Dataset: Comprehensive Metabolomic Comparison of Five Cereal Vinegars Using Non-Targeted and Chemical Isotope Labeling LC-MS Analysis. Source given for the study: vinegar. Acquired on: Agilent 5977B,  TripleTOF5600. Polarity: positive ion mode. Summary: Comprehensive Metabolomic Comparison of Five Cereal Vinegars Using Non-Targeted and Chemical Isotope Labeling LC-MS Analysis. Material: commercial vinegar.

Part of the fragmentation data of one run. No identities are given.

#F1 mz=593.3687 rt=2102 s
m/z	Abund
310.3099	934
355.0793	999
447.3030	748
463.2954	380

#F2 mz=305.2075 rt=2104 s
m/z	Abund
91.0516	516
91.0617	312
92.0584	204
121.0629	117
135.0769	247
164.9162	205
212.2373	516
213.2348	999

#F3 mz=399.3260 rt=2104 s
m/z	Abund
55.0606	419
77.0405	256
83.0894	86
135.1195	219
149.0228	919
175.0107	622
175.0208	635
175.1111	374
191.1095	260
245.1548	442
255.2037	451
353.3187	999
381.2972	735
399.3268	940

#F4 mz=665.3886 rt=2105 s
m/z	Abund
301.1744	21
486.4067	9
609.3664	30
665.3910	999

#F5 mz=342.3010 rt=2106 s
m/z	Abund
80.9474	40
152.0576	169
153.0669	55
166.0681	285
216.0265	195
242.1073	138
248.0614	279
254.0484	71
266.0513	289
301.0697	999

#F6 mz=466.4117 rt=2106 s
m/z	Abund
57.0709	87
89.0624	660
133.0841	200
239.1443	277
270.3164	295
420.3353	593
449.3806	999
449.3973	368

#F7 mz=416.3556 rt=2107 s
m/z	Abund
119.0875	546
120.0862	57
133.0628	216
147.0785	543
159.0778	85
174.0092	44
175.0153	490
210.1869	877
219.1616	150
219.1772	100
287.1964	999
287.2117	171
304.2319	690

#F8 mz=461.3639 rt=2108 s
m/z	Abund
108.0824	45
119.0881	930
120.0899	637
135.0769	203
135.0892	51
136.0826	204
149.0220	467
281.1436	293
282.1478	147
416.2123	999
461.3573	188

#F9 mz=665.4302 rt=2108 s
m/z	Abund
87.0764	30
409.1811	44
491.3167	48
591.3876	105
665.4221	999

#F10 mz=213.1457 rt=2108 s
m/z	Abund
65.0384	22
77.0424	32
80.0484	24
83.0508	25
131.0583	31
145.0777	33
147.0862	22
152.0472	33
166.0462	47
167.0598	70
168.0595	94
169.0708	65
169.0832	35
179.0547	91
183.0702	24
194.0680	75
195.0784	126
195.0865	63
196.0876	999
197.0730	38
197.0939	693
211.0971	653

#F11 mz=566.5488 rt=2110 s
m/z	Abund
184.8935	78
284.2885	226
284.3021	129
309.2528	67
309.2771	235
566.5556	999

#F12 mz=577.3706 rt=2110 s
m/z	Abund
419.2739	119
447.3043	27
577.3721	999

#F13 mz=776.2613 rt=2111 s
m/z	Abund
147.0666	217
207.0369	86
221.0796	89
283.0423	201
295.1085	205
297.1059	309
355.0818	338
371.1176	230
445.1265	126
776.2616	999

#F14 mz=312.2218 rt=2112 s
m/z	Abund
99.0461	999

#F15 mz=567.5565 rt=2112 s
m/z	Abund
184.8896	121
281.8397	299
284.2951	765
284.3102	450
285.2959	999

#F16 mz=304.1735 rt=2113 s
m/z	Abund
58.0673	283
65.0421	23
91.0534	720
212.2357	999

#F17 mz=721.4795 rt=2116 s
m/z	Abund
397.2798	999
491.3004	185
721.4737	583

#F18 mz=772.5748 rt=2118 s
m/z	Abund
59.0532	20
147.0684	41
207.0335	179
221.0879	360
281.0420	167
281.0596	125
283.2323	28
283.2667	757
295.0917	218
295.1055	293
297.2871	29
369.1204	392
443.1295	137
517.1357	38
755.5287	208
772.5767	999

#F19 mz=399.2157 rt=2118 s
m/z	Abund
57.0735	52
77.0399	301
175.0146	999
399.2191	960

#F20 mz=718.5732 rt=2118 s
m/z	Abund
718.4308	54
718.4577	477
718.5176	417
718.5482	999
718.5857	856

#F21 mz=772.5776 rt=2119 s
m/z	Abund
73.0493	32
147.0655	98
207.0298	275
221.0730	152
221.0865	485
265.0236	40
281.0514	238
281.0615	41
281.2516	21
283.2553	464
283.2685	372
295.0905	64
295.1078	460
355.0688	23
369.1176	73
369.1324	194
755.2347	68
755.5644	170
772.5863	999

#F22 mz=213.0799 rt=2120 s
m/z	Abund
77.0448	26
79.0590	21
140.0492	23
152.0511	82
167.0602	43
168.0710	95
169.0753	152
170.0692	20
179.0591	123
182.0766	21
183.0722	36
184.0906	51
194.0704	102
195.0796	47
195.1006	27
196.0868	999
197.0955	646
210.0949	28
211.0874	55
211.0989	338

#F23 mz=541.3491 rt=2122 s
m/z	Abund
256.2605	999
257.2668	492
283.2608	397
284.2794	696
284.2945	159
285.2948	279
285.3073	299
311.2964	750
312.2755	83
312.2975	167
541.3441	796

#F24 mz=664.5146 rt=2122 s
m/z	Abund
149.0491	70
171.1219	150
193.0626	40
233.0899	44
283.2661	145
440.2119	271
496.2642	384
552.3311	607
608.3784	779
608.4094	212
664.5240	999

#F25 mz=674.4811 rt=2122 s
m/z	Abund
157.0880	46
171.1053	191
227.1317	165
383.2041	999
401.2200	438
469.3528	79
469.3703	395
639.4132	461
639.4603	138

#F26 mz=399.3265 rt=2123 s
m/z	Abund
93.0782	161
95.0842	81
175.0135	772
175.1504	110
255.1868	266
353.3088	626
353.3287	157
399.3212	999

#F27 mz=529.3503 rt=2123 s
m/z	Abund
297.2153	511
529.3467	999

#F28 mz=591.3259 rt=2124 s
m/z	Abund
429.2588	589
429.2841	857
461.3185	999
471.2652	224
471.2790	336
501.2867	463

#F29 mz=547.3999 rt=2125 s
m/z	Abund
137.0151	37
193.0120	817
305.1348	999
305.1510	222
530.4052	73
547.4062	149

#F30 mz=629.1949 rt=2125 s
m/z	Abund
73.0517	117
191.0004	36
207.0295	65
207.0393	28
208.0319	131
223.0573	291
224.0612	156
250.9751	103
266.9945	457
268.0019	511
281.0536	629
282.0429	44
282.0598	328
341.0257	72
342.0148	265
355.0709	902
356.0741	999
356.0984	74
371.0898	100
371.1075	363
372.0991	926
390.1069	77
430.0930	135
445.1267	27
446.1253	357

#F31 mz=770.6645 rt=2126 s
m/z	Abund
770.4982	77
770.5429	173
770.5570	267
770.5944	999
770.6606	288
770.6811	38

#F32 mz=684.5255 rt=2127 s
m/z	Abund
73.0472	70
147.0688	262
207.0285	559
221.0844	336
266.9942	101
267.0039	235
281.0497	379
283.2494	277
283.2648	450
324.9859	111
341.0141	943
341.0318	228
355.0709	601
400.9799	41
429.0846	999
475.0070	90
489.0472	136
537.5143	48

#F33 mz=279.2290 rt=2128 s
m/z	Abund
65.0414	45
77.0401	34
93.0345	41
121.0294	112
128.0620	20
149.0233	999
171.0365	54
173.0521	62
183.0356	32
201.0453	378

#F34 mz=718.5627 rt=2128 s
m/z	Abund
535.7899	40
718.5665	999

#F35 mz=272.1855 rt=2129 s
m/z	Abund
55.0606	163
81.0351	66
100.1099	73
149.0690	89
230.1295	999
231.1175	222
254.2544	828

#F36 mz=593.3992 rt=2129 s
m/z	Abund
73.0553	14
433.2779	139
463.3369	143
593.4020	999

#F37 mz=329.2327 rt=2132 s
m/z	Abund
61.0330	24
80.9739	62
98.9842	999
174.9955	131

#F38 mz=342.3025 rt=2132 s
m/z	Abund
57.0714	999

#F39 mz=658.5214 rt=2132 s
m/z	Abund
57.0735	35
177.1087	83
371.2662	90
497.3844	999
658.5177	677

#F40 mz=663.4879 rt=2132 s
m/z	Abund
439.2040	941
495.2701	999
551.3032	201
551.3409	803
607.3929	632

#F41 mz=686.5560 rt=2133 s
m/z	Abund
185.0770	131
207.0218	79
207.0340	208
208.0363	139
221.0820	276
222.0870	143
223.0828	246
266.9928	67
268.9958	135
281.0446	138
285.2323	70
295.1136	94
341.0118	419
342.0132	254
343.0018	102
343.0226	318
346.8875	102
355.0667	181
357.0773	182
401.9927	83
429.0919	285
429.1122	171
430.0948	499
431.0800	999
441.3197	144
523.4675	315
601.3367	101
686.5496	252

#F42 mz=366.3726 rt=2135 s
m/z	Abund
55.0616	179
57.0741	182
69.0688	100
83.0933	110
91.0565	153
163.1522	51
366.3730	999

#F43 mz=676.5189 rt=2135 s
m/z	Abund
504.3616	30
676.5162	999

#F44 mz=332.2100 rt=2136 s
m/z	Abund
58.0700	76
75.0421	43
91.0562	710
240.2614	154
240.2719	999

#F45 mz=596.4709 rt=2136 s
m/z	Abund
90.0938	395
150.1150	41
283.2585	592
283.2683	558
311.3027	185
312.3219	702
340.3681	437
596.4766	999

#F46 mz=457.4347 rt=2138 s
m/z	Abund
97.0992	98
147.1232	90
257.2631	160
366.3776	999

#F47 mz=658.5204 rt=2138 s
m/z	Abund
89.0631	40
459.2820	122
497.3846	999
658.5117	293

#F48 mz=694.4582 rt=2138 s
m/z	Abund
694.4230	237
694.4447	368
694.4697	999
694.5212	53
694.5933	106
694.6491	106

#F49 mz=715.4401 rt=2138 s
m/z	Abund
459.1919	89
527.3273	223
545.3532	32
715.4352	999

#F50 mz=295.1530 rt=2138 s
m/z	Abund
139.1178	104
199.0301	999
201.0480	376

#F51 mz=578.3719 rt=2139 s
m/z	Abund
426.3364	30
578.3793	999
